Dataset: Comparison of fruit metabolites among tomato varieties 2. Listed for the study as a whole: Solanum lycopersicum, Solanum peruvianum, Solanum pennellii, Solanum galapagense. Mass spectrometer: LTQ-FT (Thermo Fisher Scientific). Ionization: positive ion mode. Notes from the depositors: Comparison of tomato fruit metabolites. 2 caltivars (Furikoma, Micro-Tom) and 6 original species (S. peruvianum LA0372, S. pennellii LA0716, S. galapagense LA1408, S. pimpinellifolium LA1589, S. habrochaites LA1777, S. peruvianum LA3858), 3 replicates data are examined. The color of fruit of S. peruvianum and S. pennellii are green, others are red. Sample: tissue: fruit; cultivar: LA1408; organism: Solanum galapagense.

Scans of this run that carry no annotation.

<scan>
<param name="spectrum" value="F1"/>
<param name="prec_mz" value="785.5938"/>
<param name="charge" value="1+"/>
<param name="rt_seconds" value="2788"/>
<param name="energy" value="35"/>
<masses>501.4089 502.2797 503.3030 504.2764 505.5051 520.3630 521.2808 522.0237 523.5328 525.1307 553.3918 573.4271 592.3553 599.3636 602.8043 644.2870 729.4825 739.5966 756.5068</masses>
<heights>21 100 38 23 15 31 37 7 54 5 47 25 19 20 12 10 11 11 17</heights>
</scan>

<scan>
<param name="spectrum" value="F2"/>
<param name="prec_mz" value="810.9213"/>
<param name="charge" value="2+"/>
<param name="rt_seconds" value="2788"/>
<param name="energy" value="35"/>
<masses>308.2592 421.2172 456.2266 538.2823 666.0927 671.0002 680.0403 680.9593 722.3476 723.1381 727.6805 728.5319 736.3210 736.9827 787.8211 788.5460 793.1575 794.1347 801.3568 994.3790 995.4274 1065.3896 1066.4043 1164.4481 1165.5004 1221.5085 1222.5398 1358.7581</masses>
<heights>4 3 4 4 25 3 95 12 15 12 9 5 97 100 20 15 16 3 4 9 3 14 9 31 19 13 10 3</heights>
</scan>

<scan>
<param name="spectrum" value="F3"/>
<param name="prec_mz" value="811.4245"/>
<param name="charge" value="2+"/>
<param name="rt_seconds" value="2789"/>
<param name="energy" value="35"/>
<masses>308.3088 626.3386 665.9019 666.5119 680.2918 681.0981 722.7857 723.5025 728.0369 736.7899 737.4647 788.4649 793.6235 794.4828 802.1393 994.3779 995.4531 1065.3746 1066.4473 1067.4419 1164.6667 1165.5331 1166.5935 1221.5365 1222.5382 1223.4869</masses>
<heights>2 2 3 13 57 12 12 9 7 100 39 25 14 4 4 3 4 6 8 3 9 16 3 3 8 4</heights>
</scan>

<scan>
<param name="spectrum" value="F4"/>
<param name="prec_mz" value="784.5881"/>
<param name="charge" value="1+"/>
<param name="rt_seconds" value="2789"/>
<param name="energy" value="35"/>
<masses>361.6816 442.9219 500.4614 501.2373 502.3717 504.2468 520.1456 522.3998 572.3661 601.3117 628.6983 631.5773 638.2304 643.4816 765.9639 766.7294 770.3362</masses>
<heights>5 7 8 12 100 70 44 22 15 15 5 10 7 24 21 19 11</heights>
</scan>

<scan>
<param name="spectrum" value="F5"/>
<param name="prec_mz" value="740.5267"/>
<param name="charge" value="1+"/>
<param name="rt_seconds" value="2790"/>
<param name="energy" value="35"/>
<masses>599.3744</masses>
<heights>100</heights>
</scan>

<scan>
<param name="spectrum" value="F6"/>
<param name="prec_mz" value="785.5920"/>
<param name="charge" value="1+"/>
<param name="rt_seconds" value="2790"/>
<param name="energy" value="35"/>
<masses>266.9689 429.2167 446.4467 491.1857 502.2786 503.2981 504.4987 505.6547 511.3372 520.1050 521.4375 522.2898 523.3464 553.7153 601.2838 602.9374 644.4709 673.1997 695.0762 742.0443 767.3649 783.3203</masses>
<heights>7 3 7 6 46 14 32 59 6 20 20 4 15 100 6 3 9 7 15 10 5 3</heights>
</scan>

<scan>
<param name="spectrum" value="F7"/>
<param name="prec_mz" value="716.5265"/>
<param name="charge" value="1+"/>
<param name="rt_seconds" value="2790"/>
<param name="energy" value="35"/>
<masses>575.4551</masses>
<heights>100</heights>
</scan>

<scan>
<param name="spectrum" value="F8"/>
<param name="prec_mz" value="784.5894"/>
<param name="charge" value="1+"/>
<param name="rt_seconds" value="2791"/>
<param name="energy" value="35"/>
<masses>289.0841 435.3067 471.0239 489.8350 502.4758 504.4211 520.4049 522.2159 554.0950 556.5547 601.5523 616.0108 640.2526 643.9105 671.3317 672.2360 710.1711 738.3874 756.4490 766.3271 771.1939</masses>
<heights>3 30 11 11 26 45 100 41 56 13 11 4 6 13 25 20 19 17 15 14 18</heights>
</scan>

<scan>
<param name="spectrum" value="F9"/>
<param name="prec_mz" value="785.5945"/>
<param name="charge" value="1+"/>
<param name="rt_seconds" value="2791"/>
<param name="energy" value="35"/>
<masses>349.7313 367.2925 445.4596 447.0634 500.2826 502.4305 503.1782 504.4719 505.6540 507.3984 520.2627 521.4569 522.1785 523.4926 548.2100 549.0894 553.6210 601.4579 636.3957 644.4000 657.6719 662.2281 672.4280 723.8986 767.4305</masses>
<heights>15 6 18 7 14 44 16 47 16 17 24 100 27 21 15 18 28 12 57 16 16 28 31 7 24</heights>
</scan>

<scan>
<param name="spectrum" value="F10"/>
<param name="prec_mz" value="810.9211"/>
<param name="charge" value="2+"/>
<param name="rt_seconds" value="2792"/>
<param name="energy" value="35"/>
<masses>439.1207 666.0940 680.1082 722.5782 727.5595 736.5834 737.4485 788.0654 789.0034 793.0289 793.6964 801.7125 994.3657 1065.4460 1066.4736 1164.5264 1165.5303 1166.7004 1221.4580 1222.4281</masses>
<heights>2 12 53 13 3 100 7 19 3 8 8 4 3 7 4 18 11 3 6 5</heights>
</scan>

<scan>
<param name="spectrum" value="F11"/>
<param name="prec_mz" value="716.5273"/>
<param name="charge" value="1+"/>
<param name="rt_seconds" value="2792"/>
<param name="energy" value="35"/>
<masses>575.4053</masses>
<heights>100</heights>
</scan>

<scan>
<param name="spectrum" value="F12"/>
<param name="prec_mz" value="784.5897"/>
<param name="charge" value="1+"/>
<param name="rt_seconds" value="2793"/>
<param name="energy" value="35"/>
<masses>337.2322 457.5457 495.1058 500.2014 502.3574 504.5048 520.1851 522.6862 556.6284 601.4268 643.4902 652.6263 684.2579 765.1533 766.6832</masses>
<heights>23 26 29 18 17 100 18 84 27 34 28 14 21 7 14</heights>
</scan>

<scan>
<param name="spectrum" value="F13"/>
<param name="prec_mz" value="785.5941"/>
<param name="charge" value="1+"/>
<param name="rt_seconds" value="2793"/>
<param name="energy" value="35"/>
<masses>393.2104 403.0927 428.1226 501.2532 502.4498 504.2734 505.3699 520.3334 521.4516 523.3180 531.0734 553.4894 599.5991 601.3730 602.4661 644.8047 731.7195 739.6285 767.2027 775.8369</masses>
<heights>20 15 12 10 7 88 53 77 100 50 10 35 33 46 24 10 18 91 41 53</heights>
</scan>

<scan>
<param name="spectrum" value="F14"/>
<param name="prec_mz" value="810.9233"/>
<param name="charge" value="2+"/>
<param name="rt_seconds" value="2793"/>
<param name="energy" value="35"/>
<masses>308.1739 456.3084 665.7892 666.4727 671.7062 679.8098 680.5018 722.6595 727.7699 728.6374 736.5462 737.4769 787.8466 788.5866 793.2473 793.8899 801.6870 994.3781 1065.4148 1066.6521 1164.5657 1165.6246 1166.6285 1221.5127 1222.5515</masses>
<heights>4 2 9 13 2 37 31 8 7 3 100 13 11 9 4 3 5 5 11 2 24 10 3 9 4</heights>
</scan>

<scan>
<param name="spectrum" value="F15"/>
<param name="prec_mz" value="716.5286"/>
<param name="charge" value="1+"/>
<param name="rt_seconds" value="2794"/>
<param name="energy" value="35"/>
<masses>575.5159</masses>
<heights>100</heights>
</scan>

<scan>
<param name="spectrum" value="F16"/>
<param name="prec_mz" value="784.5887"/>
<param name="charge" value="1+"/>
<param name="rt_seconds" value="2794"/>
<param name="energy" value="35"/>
<masses>392.9321 400.3951 473.2555 492.2275 502.2993 504.2002 520.1887 553.7967 601.7913 653.3720 738.8233 769.1398 781.8525</masses>
<heights>30 21 7 20 68 100 50 49 10 5 16 10 9</heights>
</scan>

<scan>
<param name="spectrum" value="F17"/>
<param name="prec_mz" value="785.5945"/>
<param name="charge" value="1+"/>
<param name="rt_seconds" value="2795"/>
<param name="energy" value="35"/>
<masses>372.2632 413.4731 485.3109 502.1676 504.6122 505.3803 520.2893 521.4584 522.2125 523.8815 557.3093 591.1850 601.5586 602.4379 621.2589 673.3431 695.4783 739.6494 757.3816 767.4903</masses>
<heights>29 6 9 98 22 19 100 58 76 11 19 14 53 10 50 16 7 30 91 52</heights>
</scan>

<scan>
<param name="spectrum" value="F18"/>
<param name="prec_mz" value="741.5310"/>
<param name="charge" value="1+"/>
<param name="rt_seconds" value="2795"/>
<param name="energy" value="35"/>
<masses>599.4257 600.4101</masses>
<heights>23 100</heights>
</scan>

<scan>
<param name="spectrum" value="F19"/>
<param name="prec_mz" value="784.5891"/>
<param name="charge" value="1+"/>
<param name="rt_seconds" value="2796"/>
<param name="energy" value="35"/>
<masses>391.2092 445.0423 499.5964 502.3682 504.5699 505.6531 520.4004 521.7963 553.4990 559.3400 580.5086 621.5502 643.3721 704.1089 705.2919 738.4439 766.3288</masses>
<heights>15 12 14 100 46 11 92 17 93 9 8 55 17 27 23 8 25</heights>
</scan>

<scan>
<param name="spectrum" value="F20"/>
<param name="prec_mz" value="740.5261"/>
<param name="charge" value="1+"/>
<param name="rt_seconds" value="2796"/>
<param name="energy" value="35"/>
<masses>599.4225</masses>
<heights>100</heights>
</scan>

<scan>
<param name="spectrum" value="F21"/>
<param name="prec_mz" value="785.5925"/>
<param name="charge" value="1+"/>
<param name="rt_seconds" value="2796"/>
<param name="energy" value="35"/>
<masses>229.0392 281.1238 423.4102 459.2512 461.1191 503.2678 504.4963 505.3647 506.8490 520.3447 521.1235 522.4264 525.2267 529.4402 543.1697 548.4110 553.3975 554.1552 563.5905 583.8104 601.3755 602.7974 644.7760 677.8129 695.6168 726.0920 763.2365 767.9306</masses>
<heights>5 8 7 7 8 57 80 100 43 20 9 46 15 16 24 29 41 10 16 10 14 12 9 37 44 22 8 16</heights>
</scan>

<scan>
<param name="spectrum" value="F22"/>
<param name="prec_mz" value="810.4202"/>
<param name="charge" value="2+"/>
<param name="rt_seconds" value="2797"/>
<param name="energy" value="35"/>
<masses>308.2557 421.3629 456.1033 555.3663 665.8611 666.4866 671.2848 679.8710 680.5114 722.5756 723.4990 727.6929 736.3156 736.9824 788.1334 788.9453 792.8892 793.6113 801.6979 994.3987 995.3857 1065.4758 1066.4819 1164.4907 1165.5098 1166.5771 1221.5427 1222.6362</masses>
<heights>4 3 4 3 12 11 5 61 39 25 3 6 100 89 38 3 6 15 7 7 4 11 6 30 16 3 16 7</heights>
</scan>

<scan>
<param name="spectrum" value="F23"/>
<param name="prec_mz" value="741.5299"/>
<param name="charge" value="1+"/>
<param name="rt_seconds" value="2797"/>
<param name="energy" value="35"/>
<masses>599.6385 600.4623</masses>
<heights>26 100</heights>
</scan>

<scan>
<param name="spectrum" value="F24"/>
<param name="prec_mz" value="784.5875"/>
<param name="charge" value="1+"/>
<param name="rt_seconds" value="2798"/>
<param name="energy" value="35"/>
<masses>277.2229 314.0778 333.4070 464.3270 499.4597 500.2534 502.5467 504.0911 504.7139 520.3832 522.3618 524.0417 553.4236 561.8806 583.5893 601.2126 614.1620 643.2787 646.6758 723.2527 740.2122 766.1484</masses>
<heights>6 26 6 33 22 9 51 95 10 100 50 40 70 9 5 24 27 50 6 7 19 10</heights>
</scan>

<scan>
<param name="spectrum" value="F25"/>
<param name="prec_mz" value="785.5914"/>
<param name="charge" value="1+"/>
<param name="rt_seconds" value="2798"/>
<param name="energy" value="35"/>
<masses>306.9211 358.9897 444.1547 502.5664 503.4489 504.4957 505.5222 506.5211 520.6845 521.4684 522.5646 524.1151 547.9753 575.7423 602.6171 623.4558 672.0377 687.5662 695.0629 700.9488 739.6127 749.3246 751.7050 767.0066 767.6145</masses>
<heights>31 22 19 47 99 47 96 14 48 100 89 13 38 44 51 77 12 49 36 31 59 12 21 42 13</heights>
</scan>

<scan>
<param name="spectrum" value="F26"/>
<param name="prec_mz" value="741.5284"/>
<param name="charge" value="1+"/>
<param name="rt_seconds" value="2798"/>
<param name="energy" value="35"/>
<masses>599.6673 600.4859</masses>
<heights>19 100</heights>
</scan>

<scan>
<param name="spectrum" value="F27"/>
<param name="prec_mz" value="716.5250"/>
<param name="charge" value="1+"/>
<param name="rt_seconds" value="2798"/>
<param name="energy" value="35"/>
<masses>575.4042</masses>
<heights>100</heights>
</scan>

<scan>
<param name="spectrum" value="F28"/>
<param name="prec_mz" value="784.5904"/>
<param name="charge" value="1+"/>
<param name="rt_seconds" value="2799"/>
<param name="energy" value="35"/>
<masses>234.1912 502.5184 504.4017 509.4936 520.2459 521.9621 548.9680 589.7872 601.5175 612.9827 640.3152 641.2822 738.4886 740.4095 760.4000 765.3903</masses>
<heights>10 83 37 12 100 8 44 17 19 6 5 11 6 3 6 12</heights>
</scan>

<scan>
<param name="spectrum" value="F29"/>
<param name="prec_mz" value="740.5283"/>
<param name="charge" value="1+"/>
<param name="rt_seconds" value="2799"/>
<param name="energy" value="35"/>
<masses>599.4005</masses>
<heights>100</heights>
</scan>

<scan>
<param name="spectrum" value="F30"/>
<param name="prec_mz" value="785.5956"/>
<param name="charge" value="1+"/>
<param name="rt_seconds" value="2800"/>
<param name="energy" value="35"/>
<masses>379.2014 392.9888 455.1512 460.6973 501.1830 502.4025 503.3394 504.3728 505.4468 507.2156 520.2250 521.5131 522.3064 524.5263 537.3220 553.4139 563.2187 585.9078 599.4559 601.5385 672.5734 673.7480 691.3972 695.4850 729.1841</masses>
<heights>12 9 3 5 4 49 6 49 24 5 70 4 68 6 24 100 10 5 3 11 12 26 10 9 2</heights>
</scan>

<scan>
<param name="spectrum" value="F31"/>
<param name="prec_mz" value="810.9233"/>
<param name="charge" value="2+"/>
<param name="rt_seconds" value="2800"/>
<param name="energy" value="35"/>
<masses>308.2345 456.2304 538.2780 665.7343 666.4236 671.2119 680.0863 681.0319 722.6429 723.4444 727.6852 736.3997 737.0689 780.2656 787.8066 788.5568 793.0991 793.9045 801.5049 994.3687 1065.4542 1066.5300 1164.5144 1165.4763 1166.6163 1221.4635 1222.4541 1359.5541</masses>
<heights>5 4 3 11 13 4 76 6 23 3 10 100 63 2 16 18 15 3 4 6 12 7 24 14 2 12 6 2</heights>
</scan>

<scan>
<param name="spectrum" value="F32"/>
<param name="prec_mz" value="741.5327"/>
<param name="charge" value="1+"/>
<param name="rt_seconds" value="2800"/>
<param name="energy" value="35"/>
<masses>599.4238 600.4261</masses>
<heights>24 100</heights>
</scan>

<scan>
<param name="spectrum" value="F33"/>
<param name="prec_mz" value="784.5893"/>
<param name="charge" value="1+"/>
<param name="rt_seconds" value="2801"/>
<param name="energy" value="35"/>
<masses>502.3295 503.7925 504.5328 520.4935 522.4366 553.1729 558.6550 642.7984 645.5922 653.3548 668.4058 671.3956</masses>
<heights>64 72 100 98 76 40 52 23 14 33 26 21</heights>
</scan>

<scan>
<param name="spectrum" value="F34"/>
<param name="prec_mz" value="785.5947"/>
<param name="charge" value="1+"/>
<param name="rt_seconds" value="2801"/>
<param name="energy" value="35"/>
<masses>267.1747 348.3757 363.3442 440.1966 495.2318 500.2921 502.3436 504.4660 505.4220 520.3359 521.2278 523.0018 528.2542 529.3728 538.4514 553.5452 554.2702 555.7209 557.2917 599.6262 600.8345 602.7094 631.4796 644.8906 695.3093 703.7928 763.0915 767.5359</masses>
<heights>7 6 25 5 11 7 54 18 100 66 64 43 9 19 15 63 58 27 6 8 28 17 22 15 13 12 28 22</heights>
</scan>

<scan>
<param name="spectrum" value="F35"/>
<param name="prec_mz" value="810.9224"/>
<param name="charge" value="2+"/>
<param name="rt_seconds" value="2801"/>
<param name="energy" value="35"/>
<masses>308.2674 439.2606 456.2308 538.1726 665.8084 666.4350 679.8334 680.4952 722.6247 727.6268 736.3087 736.9618 787.9875 788.8049 793.1616 793.8188 801.6601 994.3787 995.4022 1065.4717 1066.5248 1136.5680 1137.6315 1164.4639 1165.5093 1166.4880 1221.4763 1222.5469</masses>
<heights>4 5 3 3 11 12 58 44 28 8 100 90 26 4 12 5 6 5 4 11 6 3 3 26 16 4 10 7</heights>
</scan>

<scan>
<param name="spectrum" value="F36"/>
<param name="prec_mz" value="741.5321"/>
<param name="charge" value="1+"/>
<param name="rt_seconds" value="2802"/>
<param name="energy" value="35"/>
<masses>599.5845 600.4483</masses>
<heights>32 100</heights>
</scan>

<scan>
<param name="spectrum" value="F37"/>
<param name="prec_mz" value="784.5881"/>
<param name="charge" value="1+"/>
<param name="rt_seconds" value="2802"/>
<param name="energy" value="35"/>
<masses>455.3614 500.5812 502.2827 504.1695 506.3959 517.4527 518.1837 520.3521 522.2082 548.2458 553.4398 559.4458 561.9117 601.2693 602.6213 699.1506</masses>
<heights>8 23 59 41 4 11 11 100 22 73 66 88 19 19 24 50</heights>
</scan>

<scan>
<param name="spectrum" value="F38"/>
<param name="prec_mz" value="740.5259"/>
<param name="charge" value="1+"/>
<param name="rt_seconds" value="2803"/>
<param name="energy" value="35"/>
<masses>599.3903</masses>
<heights>100</heights>
</scan>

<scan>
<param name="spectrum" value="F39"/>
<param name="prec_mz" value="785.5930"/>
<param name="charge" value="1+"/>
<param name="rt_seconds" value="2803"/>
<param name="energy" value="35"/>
<masses>378.6658 443.3074 447.3198 502.3796 503.5998 505.0548 505.7490 520.4573 521.1566 522.4883 548.0245 554.8806 557.2112 576.4255 599.8670 601.4091 602.8271 621.5159 644.6307 695.5097 711.7773 739.7233 759.4628</masses>
<heights>82 29 20 29 26 33 12 100 30 10 6 21 16 47 22 8 16 5 46 10 14 17 18</heights>
</scan>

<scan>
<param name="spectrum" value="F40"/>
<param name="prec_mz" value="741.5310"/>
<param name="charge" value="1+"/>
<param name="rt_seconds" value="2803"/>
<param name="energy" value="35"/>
<masses>599.6108 600.4703</masses>
<heights>34 100</heights>
</scan>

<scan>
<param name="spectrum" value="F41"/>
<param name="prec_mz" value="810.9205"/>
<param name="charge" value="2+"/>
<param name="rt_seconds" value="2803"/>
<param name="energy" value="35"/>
<masses>308.3447 665.8168 666.4802 680.0557 680.9064 722.5997 727.6265 736.5794 737.4131 787.8367 788.6213 793.1122 793.9748 994.5311 1065.4576 1066.4639 1164.5261 1165.5278 1221.5286 1222.5894</masses>
<heights>3 6 5 41 4 11 6 100 5 10 11 8 2 3 6 2 16 10 6 5</heights>
</scan>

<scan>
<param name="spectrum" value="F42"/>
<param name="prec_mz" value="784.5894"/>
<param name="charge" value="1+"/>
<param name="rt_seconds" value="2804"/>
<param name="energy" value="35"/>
<masses>439.0715 455.2672 494.4580 502.3806 504.3066 505.3344 520.4025 522.3975 553.2971 554.6879 573.5124 599.5386 628.8550 666.3769 725.7791 740.2131</masses>
<heights>15 5 3 10 42 11 53 11 100 4 6 4 4 4 11 6</heights>
</scan>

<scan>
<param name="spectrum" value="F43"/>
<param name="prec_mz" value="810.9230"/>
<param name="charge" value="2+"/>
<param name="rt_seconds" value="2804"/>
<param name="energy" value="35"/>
<masses>308.3149 456.2897 538.3854 555.2797 666.0093 671.4313 680.0731 680.8907 722.6257 723.6095 727.3770 728.0367 736.5641 737.4483 787.8464 788.5357 793.1650 793.9153 801.6766 994.3697 995.4656 1065.4926 1066.4869 1164.5016 1165.4745 1221.5659 1222.5613</masses>
<heights>3 2 2 3 12 2 49 7 13 2 3 4 100 7 9 11 7 3 3 4 3 8 3 17 9 8 4</heights>
</scan>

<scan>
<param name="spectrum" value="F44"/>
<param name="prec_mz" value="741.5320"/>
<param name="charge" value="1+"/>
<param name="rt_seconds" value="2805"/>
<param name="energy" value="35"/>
<masses>599.5441 600.4395</masses>
<heights>17 100</heights>
</scan>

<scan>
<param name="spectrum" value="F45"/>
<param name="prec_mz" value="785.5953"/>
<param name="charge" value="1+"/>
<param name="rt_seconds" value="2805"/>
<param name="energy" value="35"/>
<masses>255.2023 401.1129 439.3719 485.2051 501.2936 502.5909 503.4525 504.2914 505.5940 507.3853 519.0230 520.2329 521.4121 548.2156 553.9472 562.3502 576.4627 602.4624 644.4261 645.1801 664.5884 695.5601 713.5241 725.8143 739.8831 767.3107</masses>
<heights>5 5 6 8 7 14 29 12 19 15 4 37 49 32 100 46 11 22 18 17 3 17 5 9 5 9</heights>
</scan>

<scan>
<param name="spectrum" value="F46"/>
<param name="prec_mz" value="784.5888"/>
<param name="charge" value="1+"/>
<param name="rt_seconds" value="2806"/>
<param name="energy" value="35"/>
<masses>258.2585 500.6648 502.3087 503.9787 520.3572 522.2787 528.3652 553.7253 563.1833 601.3986 603.3282 642.2232 652.4136 672.4984 728.5649 766.1122 767.3956</masses>
<heights>10 5 100 55 52 17 4 90 8 13 3 10 7 20 15 6 13</heights>
</scan>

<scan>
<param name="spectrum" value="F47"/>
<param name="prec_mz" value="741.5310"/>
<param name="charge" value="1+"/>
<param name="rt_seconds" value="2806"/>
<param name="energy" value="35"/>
<masses>600.3268</masses>
<heights>100</heights>
</scan>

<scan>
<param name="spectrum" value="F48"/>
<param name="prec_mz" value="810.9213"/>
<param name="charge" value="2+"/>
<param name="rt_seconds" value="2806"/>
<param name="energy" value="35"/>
<masses>308.2365 456.2701 665.8113 666.5295 679.8248 680.4449 722.3462 723.1487 727.5507 736.5222 737.3998 787.8338 788.4615 793.0745 793.6860 801.7419 994.4143 995.4969 1065.4148 1066.4456 1164.5012 1165.5271 1221.6094 1222.5352</masses>
<heights>4 2 8 8 30 28 10 6 5 100 13 10 13 4 7 4 3 2 9 3 20 10 8 4</heights>
</scan>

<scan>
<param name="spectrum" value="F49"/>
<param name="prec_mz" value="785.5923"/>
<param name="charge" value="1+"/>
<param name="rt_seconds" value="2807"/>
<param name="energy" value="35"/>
<masses>296.7969 355.2688 369.4050 444.3731 485.4465 500.1349 502.4833 503.4968 504.8528 505.5637 520.4689 521.3389 521.9457 522.6172 523.3214 529.1627 547.8527 553.9934 569.5372 574.4792 601.7137 602.5341 640.5513 695.0195 724.4055 725.0209 739.7689 743.5872</masses>
<heights>5 27 7 9 9 14 100 56 94 12 19 29 5 12 12 15 18 36 6 7 5 32 11 23 14 8 30 8</heights>
</scan>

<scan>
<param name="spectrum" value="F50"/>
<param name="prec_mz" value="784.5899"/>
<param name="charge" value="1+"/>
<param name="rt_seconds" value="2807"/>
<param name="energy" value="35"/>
<masses>265.1008 352.0416 473.5769 499.1744 502.5327 503.8428 504.4559 520.3370 522.6247 553.3109 601.6614 643.5632 686.4129 738.4381 747.6882 748.6534 770.4402</masses>
<heights>18 7 32 11 51 17 23 83 26 100 12 4 19 38 9 21 13</heights>
</scan>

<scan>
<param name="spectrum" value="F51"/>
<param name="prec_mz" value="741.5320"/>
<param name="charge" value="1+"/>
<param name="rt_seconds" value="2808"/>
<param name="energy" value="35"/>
<masses>599.6036 600.4756</masses>
<heights>30 100</heights>
</scan>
